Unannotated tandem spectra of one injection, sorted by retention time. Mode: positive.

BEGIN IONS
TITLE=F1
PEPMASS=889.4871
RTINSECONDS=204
155.058 4
217.116 10
229.138 30
230.142 4
235.128 4
245.113 11
263.125 10
286.164 12
337.215 6
360.183 8
365.210 7
383.222 100
384.225 22
399.196 6
480.278 6
530.295 5
627.351 36
628.354 14
629.356 3
790.417 3
887.470 10
889.487 21
END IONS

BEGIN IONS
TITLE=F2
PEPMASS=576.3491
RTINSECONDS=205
70.029 25
86.063 39
155.058 19
171.127 25
183.128 34
199.125 22
211.126 23
229.138 19
231.154 55
390.723 41
391.224 23
404.720 100
405.221 60
405.722 17
426.212 17
447.267 31
447.767 18
461.267 36
461.765 19
474.739 48
475.241 31
574.356 42
END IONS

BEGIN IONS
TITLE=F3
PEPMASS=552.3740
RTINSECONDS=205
70.029 13
86.063 7
183.128 41
184.132 6
211.126 51
212.129 8
229.138 100
230.141 15
306.206 4
324.217 10
342.229 4
439.287 3
552.374 9
END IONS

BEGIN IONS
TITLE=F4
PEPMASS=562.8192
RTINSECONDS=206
70.029 29
72.045 19
118.058 18
120.053 29
171.127 100
199.088 57
199.125 58
217.116 26
227.085 75
229.101 29
245.100 82
326.161 21
342.172 62
343.175 16
344.172 86
358.204 20
427.264 27
455.260 72
456.263 25
472.287 37
486.268 19
555.327 23
END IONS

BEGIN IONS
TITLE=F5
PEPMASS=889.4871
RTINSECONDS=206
155.058 5
217.116 12
229.138 33
230.142 4
235.128 4
245.113 10
252.120 3
263.125 11
286.163 11
337.214 7
360.183 9
365.211 8
383.221 100
384.225 20
399.196 6
480.278 7
530.295 5
627.349 35
628.352 13
790.415 3
887.472 12
889.485 21
END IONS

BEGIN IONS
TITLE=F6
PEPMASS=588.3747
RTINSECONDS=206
70.029 14
86.063 23
120.053 27
183.128 63
199.161 12
211.126 67
212.129 9
217.116 70
218.119 11
227.158 10
231.153 19
245.113 100
246.116 18
263.125 12
324.217 19
358.204 53
359.206 14
441.302 14
443.297 13
471.292 19
472.295 8
588.374 22
END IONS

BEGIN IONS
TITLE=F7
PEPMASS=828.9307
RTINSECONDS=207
115.058 5
209.074 4
226.102 17
244.114 25
245.115 5
323.161 7
341.173 100
342.175 19
395.222 7
406.202 6
434.198 20
435.201 5
436.250 7
488.247 6
526.267 12
527.270 4
531.255 8
616.346 6
644.341 10
645.344 11
673.339 23
674.342 11
END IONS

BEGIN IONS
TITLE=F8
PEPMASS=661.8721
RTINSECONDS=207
70.029 5
86.063 3
148.036 4
197.109 4
245.098 100
246.101 14
296.185 4
297.175 4
298.165 10
342.172 8
355.152 4
360.184 4
397.238 16
398.241 4
427.265 3
455.261 9
472.288 4
496.310 19
497.312 6
583.324 20
584.326 7
593.366 4
END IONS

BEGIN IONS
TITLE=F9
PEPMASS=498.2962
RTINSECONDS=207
70.029 22
86.063 25
101.040 15
116.042 92
120.053 57
171.127 100
195.093 22
197.109 17
199.125 97
200.128 14
217.116 30
226.102 30
227.086 40
245.113 42
314.175 14
342.172 93
343.175 22
358.203 20
427.265 33
455.261 63
456.265 19
472.289 21
END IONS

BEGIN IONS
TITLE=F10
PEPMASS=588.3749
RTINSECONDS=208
70.030 10
86.064 9
120.053 6
183.129 42
184.131 5
211.126 58
212.129 7
217.116 12
231.154 3
245.113 16
263.125 100
264.128 15
306.207 4
324.217 13
358.203 8
376.215 6
473.271 4
586.358 11
588.373 4
END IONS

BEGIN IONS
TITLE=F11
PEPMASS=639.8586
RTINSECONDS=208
70.029 14
120.053 9
155.058 24
169.111 13
183.128 13
197.109 12
211.126 15
226.138 13
229.137 18
245.098 100
246.101 15
254.135 28
263.125 11
325.213 24
342.173 12
342.229 18
353.210 30
424.287 16
452.281 18
455.263 15
583.323 27
584.327 11
END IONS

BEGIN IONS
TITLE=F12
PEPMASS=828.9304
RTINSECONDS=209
115.058 5
209.074 4
226.102 17
244.114 27
245.115 5
323.161 7
341.173 100
342.175 20
395.222 7
406.202 7
434.198 21
435.201 5
436.250 7
488.246 6
526.267 11
527.271 4
531.254 8
616.347 6
644.341 11
645.343 10
673.339 23
674.342 10
END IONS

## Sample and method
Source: Staphylococcus sp.
Acquired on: impact HD
Study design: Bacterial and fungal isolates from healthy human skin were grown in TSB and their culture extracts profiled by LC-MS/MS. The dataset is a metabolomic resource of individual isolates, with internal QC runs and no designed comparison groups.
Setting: human skin isolate
Medium: TSB
Material: culture extract of skin isolate
Extract: SPE HLB, 100% MeOH elution
Dataset: Human Skin Microbiome Isolates
Keywords: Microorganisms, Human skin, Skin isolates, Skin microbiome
